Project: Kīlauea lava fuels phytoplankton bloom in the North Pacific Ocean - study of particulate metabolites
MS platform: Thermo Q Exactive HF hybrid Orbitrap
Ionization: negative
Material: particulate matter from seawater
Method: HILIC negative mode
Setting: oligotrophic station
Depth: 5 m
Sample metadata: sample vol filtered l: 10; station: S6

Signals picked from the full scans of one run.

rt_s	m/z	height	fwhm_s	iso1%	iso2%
1188	117.928	1.1e5	48	-	-
1188	89.023	7.8e4	7	-	-
1189	61.017	2.1e5	10	-	-
1189	60.975	8.5e4	8	-	-
1190	211.282	6.7e4	9	-	-
1192	60.957	1.6e5	20	-	-
1192	133.017	6.7e4	7	-	-
1193	68.013	3.5e5	4	-	-
1193	92.024	3.1e5	5	-	-
1193	73.028	1.9e5	16	-	-
1193	105.045	1.8e5	6	-	-
1193	118.040	1.7e5	11	-	-
1193	131.035	1.5e5	11	-	-
1193	311.898	9.0e4	8	-	-
1193	60.974	8.9e4	7	-	-
1193	249.971	8.7e4	25	-	-
1194	213.074	3.5e5	14	-	-
1194	137.940	3.3e5	50	-	-
1194	205.159	3.1e5	109	-	-
1194	237.125	8.8e4	29	-	-
1195	348.870	3.0e5	65	-	-
1195	60.947	2.0e5	23	-	-
1195	61.036	1.9e5	37	-	-
1195	194.970	6.8e4	6	-	-
1195	194.905	6.5e4	14	-	-
1196	61.017	1.8e5	26	-	-
1196	61.027	1.7e5	12	-	-
1196	233.155	6.3e4	6	-	-
1197	92.049	2.4e5	23	-	-
1197	60.967	1.7e5	13	-	-
1197	222.930	1.5e5	65	-	-
1199	212.872	8.9e4	33	-	-
1200	270.066	1.6e5	28	-	-
1200	560.877	1.1e5	22	-	-
1201	346.872	3.4e5	216	-	-
1202	87.044	2.0e5	47	-	-
1202	81.045	1.5e5	12	-	-
1202	60.974	9.5e4	12	-	-
1202	60.978	8.7e4	7	-	-
1202	94.029	7.7e4	7	-	-
